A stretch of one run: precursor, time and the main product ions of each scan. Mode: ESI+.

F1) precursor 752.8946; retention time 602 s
peak_mz <- c(277.1952, 299.1183, 321.0244, 321.2133, 623.2216, 647.1980, 688.3582, 691.3105, 735.3564, 736.3878)
rel <- c(179, 61, 98, 43, 112, 44, 132, 46, 1000, 227)

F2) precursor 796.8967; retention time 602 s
peak_mz <- c(277.1877, 353.1431, 397.2296, 441.2807, 520.3088, 667.3225, 736.3923, 779.3770, 780.4473, 781.4644)
rel <- c(164, 105, 74, 45, 49, 48, 43, 1000, 218, 61)

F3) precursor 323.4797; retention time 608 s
peak_mz <- c(109.1331, 151.1795, 175.1082, 221.1953, 235.1215, 245.1692, 263.1862, 287.1405, 305.2147, 306.2248)
rel <- c(273, 271, 274, 234, 545, 435, 364, 219, 1000, 208)

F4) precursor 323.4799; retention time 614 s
peak_mz <- c(109.1285, 143.0048, 151.1334, 175.1303, 221.1886, 235.2058, 245.1974, 253.1457, 263.2313, 305.2059)
rel <- c(218, 273, 363, 260, 298, 516, 442, 171, 467, 1000)

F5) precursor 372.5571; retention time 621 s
peak_mz <- c(116.1549, 264.2672, 265.2695, 282.2849, 283.2556, 300.2792, 301.2552, 336.3284, 354.3093, 355.3164)
rel <- c(689, 26, 21, 377, 97, 1000, 198, 79, 310, 72)

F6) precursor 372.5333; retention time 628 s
peak_mz <- c(116.0995, 282.2674, 283.2283, 284.2266, 300.2909, 301.2623, 353.2814, 354.3281, 355.0059, 355.3320)
rel <- c(713, 428, 880, 204, 1000, 167, 192, 335, 153, 172)

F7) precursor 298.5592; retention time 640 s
peak_mz <- c(124.0809, 168.1155, 171.0111, 172.1423, 186.2093, 243.1970, 254.9267, 268.2184, 279.1919)
rel <- c(260, 565, 206, 68, 431, 20, 106, 796, 1000)

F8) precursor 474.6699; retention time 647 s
peak_mz <- c(236.1013, 314.1308, 315.1232, 332.0794, 438.3047, 439.2804, 440.2919, 456.2534, 457.2769, 458.1574)
rel <- c(21, 343, 73, 57, 381, 192, 27, 1000, 254, 32)

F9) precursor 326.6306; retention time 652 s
peak_mz <- c(135.0814, 177.1633, 186.2118, 241.1166, 247.1644, 265.2247, 280.2104, 294.3655, 297.8985, 307.2246)
rel <- c(19, 21, 1000, 21, 41, 113, 53, 17, 24, 50)

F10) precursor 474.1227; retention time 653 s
peak_mz <- c(314.1031, 315.1039, 327.2189, 332.1487, 412.2673, 413.2215, 438.2289, 439.2265, 456.2311, 457.2122)
rel <- c(1000, 256, 86, 108, 103, 92, 470, 182, 996, 209)

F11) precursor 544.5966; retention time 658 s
peak_mz <- c(175.0662, 199.1118, 215.1199, 269.1805, 377.3211, 378.3087, 393.2620, 411.3211, 510.2431, 526.2579)
rel <- c(110, 66, 73, 59, 1000, 271, 168, 120, 57, 75)

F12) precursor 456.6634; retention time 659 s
peak_mz <- c(231.1739, 232.2192, 294.1048, 315.0949, 395.2470, 398.2259, 420.2452, 438.2408, 439.1905, 441.2492)
rel <- c(190, 62, 71, 78, 113, 76, 63, 1000, 271, 246)

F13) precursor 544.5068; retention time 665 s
peak_mz <- c(175.1040, 377.2974, 378.2859, 393.3053, 411.3236, 433.2430, 463.3012, 525.4106, 526.3326, 529.3020)
rel <- c(126, 1000, 364, 211, 230, 170, 66, 86, 179, 141)

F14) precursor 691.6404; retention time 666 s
peak_mz <- c(504.2482, 579.3225, 580.2478, 628.2728, 646.2533, 656.2042, 672.3903, 673.2634, 674.2480, 675.2142)
rel <- c(125, 668, 177, 157, 180, 154, 1000, 835, 694, 201)

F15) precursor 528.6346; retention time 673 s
peak_mz <- c(171.1186, 255.0721, 272.1406, 273.0460, 500.4096, 501.4409, 509.7879, 510.3686, 511.3458, 512.3170)
rel <- c(23, 50, 48, 19, 48, 19, 20, 1000, 458, 101)

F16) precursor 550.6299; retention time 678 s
peak_mz <- c(171.0986, 236.1042, 237.0764, 294.0801, 483.2168, 492.4349, 515.2518, 532.2144, 540.5038, 540.7998)
rel <- c(92, 1000, 124, 210, 88, 99, 86, 202, 118, 203)

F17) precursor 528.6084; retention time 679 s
peak_mz <- c(255.1000, 273.1207, 372.1559, 398.1591, 399.1463, 498.3618, 509.3555, 510.3266, 511.3199, 512.3490)
rel <- c(59, 132, 40, 86, 32, 224, 52, 1000, 552, 152)

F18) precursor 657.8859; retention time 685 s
peak_mz <- c(196.1963, 640.3434, 641.2836, 642.3043)
rel <- c(17, 1000, 377, 103)

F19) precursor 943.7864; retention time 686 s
peak_mz <- c(711.3586, 807.3071, 849.1145, 895.9250, 896.4868, 897.5026, 900.6483, 908.1870, 924.4060, 926.3616)
rel <- c(498, 676, 709, 1000, 786, 466, 481, 470, 761, 479)

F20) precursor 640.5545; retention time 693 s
peak_mz <- c(186.0905, 196.1116, 197.1233, 210.1603, 214.1068, 427.2224, 527.2913, 528.2620, 579.3933, 612.2932)
rel <- c(99, 1000, 152, 124, 485, 237, 361, 140, 157, 304)

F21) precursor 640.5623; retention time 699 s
peak_mz <- c(196.1302, 210.1167, 214.1007, 228.1380, 427.2108, 527.2545, 578.3973, 579.3799, 580.4006, 612.2964)
rel <- c(745, 1000, 367, 524, 323, 516, 624, 212, 247, 335)

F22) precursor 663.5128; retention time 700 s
peak_mz <- c(336.1251, 350.1699, 364.1748, 435.2285, 449.2269, 463.2224, 549.2571, 550.2479, 577.2754, 578.2552)
rel <- c(318, 284, 156, 208, 139, 117, 1000, 219, 320, 102)

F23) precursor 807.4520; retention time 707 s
peak_mz <- c(266.1313, 267.1457, 284.0811, 384.1778, 385.1329, 545.1616, 546.1791, 645.2595, 646.2075, 647.2490)
rel <- c(80, 56, 65, 664, 186, 299, 83, 1000, 339, 58)

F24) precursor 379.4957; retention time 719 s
peak_mz <- c(145.0851, 159.1167, 199.1525, 201.1450, 239.1612, 253.1468, 254.2065, 255.1465, 295.1979, 309.2031)
rel <- c(258, 213, 372, 211, 201, 1000, 203, 262, 797, 866)

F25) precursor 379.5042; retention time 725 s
peak_mz <- c(145.0996, 157.1363, 159.1361, 171.1389, 199.1495, 213.1461, 239.1366, 253.1570, 295.2146, 309.2314)
rel <- c(290, 229, 408, 310, 244, 218, 279, 1000, 738, 848)

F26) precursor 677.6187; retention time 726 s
peak_mz <- c(336.1601, 350.1312, 364.1657, 380.2779, 449.2397, 463.2389, 477.2894, 563.2816, 564.2571, 591.2865)
rel <- c(227, 294, 260, 135, 231, 86, 104, 1000, 279, 245)

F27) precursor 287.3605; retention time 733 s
peak_mz <- c(121.1213, 123.0995, 161.0779, 175.1602, 189.0349, 203.1821, 213.1247, 217.1730, 244.2719, 269.2144)
rel <- c(185, 247, 225, 444, 193, 372, 160, 131, 97, 1000)

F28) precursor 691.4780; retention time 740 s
peak_mz <- c(232.0931, 350.1735, 351.1243, 364.1529, 365.1841, 368.1627, 463.2420, 477.2833, 577.2617, 578.2382)
rel <- c(98, 492, 104, 290, 75, 66, 223, 81, 1000, 283)

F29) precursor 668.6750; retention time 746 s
peak_mz <- c(196.1198, 210.1394, 211.1344, 214.0812, 228.1182, 337.0702, 441.2389, 455.2419, 555.2682, 640.3325)
rel <- c(270, 1000, 148, 230, 604, 322, 228, 193, 420, 307)

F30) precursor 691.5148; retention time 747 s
peak_mz <- c(232.1006, 350.1968, 351.1596, 364.1654, 463.2475, 477.2445, 491.2239, 577.2621, 578.2400, 591.2853)
rel <- c(76, 545, 150, 281, 334, 64, 126, 1000, 279, 75)

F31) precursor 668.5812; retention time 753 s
peak_mz <- c(196.1517, 210.1507, 214.0528, 228.1462, 288.0720, 337.1650, 441.2785, 555.2571, 556.2507, 640.3610)
rel <- c(336, 1000, 167, 447, 567, 192, 333, 437, 146, 333)

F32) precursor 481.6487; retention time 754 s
peak_mz <- c(210.2315, 283.1198, 355.1955, 356.1832, 357.2255, 435.3717, 462.3626, 463.2000, 464.0980, 465.2892)
rel <- c(34, 46, 1000, 216, 358, 54, 18, 34, 25, 116)

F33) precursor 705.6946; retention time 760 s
peak_mz <- c(232.1338, 364.2003, 365.1718, 366.1998, 382.2062, 477.2951, 478.2581, 591.3069, 592.2616, 593.2942)
rel <- c(104, 893, 231, 27, 86, 262, 109, 1000, 322, 36)

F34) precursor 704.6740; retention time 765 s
peak_mz <- c(232.0833, 250.1484, 364.1967, 365.1871, 382.1977, 477.2758, 478.2245, 591.2712, 592.2314, 685.3310)
rel <- c(128, 52, 1000, 201, 79, 323, 37, 795, 189, 30)

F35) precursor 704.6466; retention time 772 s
peak_mz <- c(232.1308, 364.1797, 365.1732, 382.2162, 477.2806, 478.2888, 591.2660, 592.2748, 593.4047, 685.3649)
rel <- c(137, 1000, 233, 74, 291, 53, 907, 219, 34, 90)

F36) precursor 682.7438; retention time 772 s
peak_mz <- c(210.1431, 211.1340, 228.1221, 229.1417, 455.2899, 456.2304, 473.2716, 569.2530, 570.3768, 654.3325)
rel <- c(1000, 159, 745, 99, 250, 88, 64, 315, 70, 180)

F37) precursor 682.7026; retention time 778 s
peak_mz <- c(210.1691, 211.1493, 228.1162, 229.1245, 342.2007, 455.2412, 456.2331, 569.2767, 570.3364, 654.3912)
rel <- c(1000, 150, 478, 80, 52, 260, 77, 249, 104, 163)

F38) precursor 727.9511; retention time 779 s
peak_mz <- c(210.1431, 228.0831, 455.2425, 569.3633, 654.3551, 682.3791, 683.3412, 684.0821, 684.3589, 710.2738)
rel <- c(104, 66, 31, 30, 38, 1000, 326, 30, 56, 25)

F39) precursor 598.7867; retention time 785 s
peak_mz <- c(177.0922, 299.2473, 343.2480, 371.2072, 537.4306, 554.5705, 580.7760, 581.3485, 582.2944, 583.4211)
rel <- c(34, 51, 41, 198, 54, 35, 42, 1000, 270, 51)

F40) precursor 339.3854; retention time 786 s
peak_mz <- c(191.1272, 200.1757, 207.2092, 241.1639, 280.2406, 296.2815, 303.2762, 321.2546, 321.8397, 322.2344)
rel <- c(163, 209, 197, 175, 261, 173, 375, 1000, 197, 335)

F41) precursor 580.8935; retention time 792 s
peak_mz <- c(210.1971, 300.3184, 449.2805, 458.7252, 535.3416, 562.5098, 563.2932, 570.8430, 571.3046, 571.7567)
rel <- c(95, 261, 109, 214, 123, 304, 98, 1000, 364, 130)

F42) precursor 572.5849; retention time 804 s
peak_mz <- c(276.2706, 455.3039, 491.3042, 537.2896, 553.1783, 553.3943, 554.4404, 555.1450, 555.4733, 556.3992)
rel <- c(175, 151, 164, 172, 162, 148, 1000, 233, 455, 438)

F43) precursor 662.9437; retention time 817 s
peak_mz <- c(380.2958, 381.2805, 382.2619, 495.2088, 496.2191, 551.2571, 607.3217, 626.2597, 627.4040, 661.4224)
rel <- c(1000, 335, 56, 37, 22, 97, 51, 19, 21, 152)

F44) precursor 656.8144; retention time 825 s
peak_mz <- c(313.2432, 375.3246, 415.1999, 595.3565, 597.2588, 637.4011, 638.3469, 639.3847, 640.2809, 641.2908)
rel <- c(123, 117, 135, 257, 101, 101, 136, 1000, 479, 134)

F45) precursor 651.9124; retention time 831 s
peak_mz <- c(331.2952, 351.2620, 352.2823, 359.3440, 369.3146, 377.3199, 378.3348, 395.3165, 633.4331, 634.5444)
rel <- c(89, 435, 152, 148, 146, 1000, 210, 324, 534, 125)

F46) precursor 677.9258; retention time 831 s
peak_mz <- c(331.3837, 335.3148, 359.3139, 377.3319, 378.3319, 379.3204, 395.3156, 396.3105, 659.4620, 660.4518)
rel <- c(75, 68, 218, 1000, 263, 48, 346, 85, 375, 90)

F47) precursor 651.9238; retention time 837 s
peak_mz <- c(351.2740, 352.3160, 359.2729, 369.3265, 377.3057, 378.3299, 395.2848, 590.3770, 615.3604, 633.4720)
rel <- c(558, 145, 160, 218, 1000, 247, 359, 252, 289, 603)

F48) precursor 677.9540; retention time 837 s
peak_mz <- c(331.3713, 335.3536, 359.2746, 377.2920, 378.2871, 395.3132, 396.3456, 641.5725, 659.5278, 660.5746)
rel <- c(49, 58, 122, 1000, 236, 393, 73, 50, 361, 66)

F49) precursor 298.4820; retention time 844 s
peak_mz <- c(133.1616, 157.1271, 183.1276, 195.1621, 231.1156, 254.1780, 261.1477, 268.2214, 279.1924, 280.1846)
rel <- c(153, 371, 272, 162, 243, 178, 163, 193, 1000, 179)

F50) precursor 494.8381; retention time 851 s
peak_mz <- c(270.3242, 283.1851, 298.3265, 329.3116, 449.3286, 475.4572, 476.3522, 477.3304, 478.3530, 479.3383)
rel <- c(1000, 629, 244, 224, 198, 181, 274, 623, 339, 521)

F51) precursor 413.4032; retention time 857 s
peak_mz <- c(170.9318, 188.9720, 273.0746, 301.0832, 302.0224, 365.3611, 393.2574, 394.3344, 395.2195, 396.4370)
rel <- c(149, 151, 119, 1000, 87, 83, 90, 220, 180, 211)

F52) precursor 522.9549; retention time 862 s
peak_mz <- c(185.0843, 268.2061, 271.3120, 272.2922, 296.2442, 298.3289, 299.3198, 300.2947, 364.2409, 505.3572)
rel <- c(16, 35, 174, 28, 18, 1000, 193, 20, 15, 33)

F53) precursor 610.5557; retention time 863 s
peak_mz <- c(268.9727, 269.9482, 270.9552, 284.9435, 286.0437, 354.9942, 356.0020, 357.0620, 535.3077, 593.2867)
rel <- c(155, 42, 39, 90, 29, 1000, 285, 133, 15, 25)

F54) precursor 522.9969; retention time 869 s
peak_mz <- c(271.2622, 296.3348, 299.3611, 461.3387, 476.3705, 477.3929, 504.3930, 505.2283, 506.3711, 507.2684)
rel <- c(585, 459, 784, 539, 912, 508, 1000, 849, 459, 550)

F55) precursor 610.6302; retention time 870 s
peak_mz <- c(268.9432, 269.9190, 284.9784, 355.0170, 356.0240, 357.0105, 371.0566, 414.9903, 593.3678, 594.3992)
rel <- c(142, 42, 84, 1000, 321, 128, 36, 29, 98, 46)

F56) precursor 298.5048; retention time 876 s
peak_mz <- c(156.1158, 174.9281, 182.1468, 211.0838, 252.7415, 253.1757, 254.2361, 279.2189, 280.1937, 281.0757)
rel <- c(364, 308, 265, 276, 914, 1000, 427, 894, 400, 423)

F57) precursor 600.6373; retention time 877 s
peak_mz <- c(260.1735, 261.1837, 504.3832, 522.4349, 523.3833, 540.3801, 541.3968, 542.4101, 582.3807, 583.3965)
rel <- c(209, 57, 100, 497, 253, 750, 201, 76, 1000, 296)

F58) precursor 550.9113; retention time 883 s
peak_mz <- c(283.1099, 296.3065, 298.3362, 326.2865, 341.2950, 358.2472, 391.2540, 491.1635, 533.2996, 535.3904)
rel <- c(21, 32, 1000, 15, 20, 21, 16, 15, 14, 323)

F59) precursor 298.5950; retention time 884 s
peak_mz <- c(109.1384, 158.1780, 191.9603, 205.1470, 219.1780, 239.1440, 241.1446, 255.0914, 279.1371, 280.1279)
rel <- c(789, 886, 520, 1000, 677, 713, 545, 767, 889, 572)

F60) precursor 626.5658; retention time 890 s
peak_mz <- c(452.3719, 504.4829, 522.3425, 565.3477, 565.4841, 566.4247, 567.4301, 568.4023)
rel <- c(11, 11, 42, 41, 14, 1000, 421, 114)

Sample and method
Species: Fungi
Acquired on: amaZon X
Preparation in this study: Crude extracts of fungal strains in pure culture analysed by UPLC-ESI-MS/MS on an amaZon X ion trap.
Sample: material: crude extract of pure fungal culture; setting: root endosphere isolate; method: UPLC-ESI-MS/MS, amaZon X
Study: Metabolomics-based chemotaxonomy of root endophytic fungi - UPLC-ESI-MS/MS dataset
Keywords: Endophytes, Fungi
MassIVE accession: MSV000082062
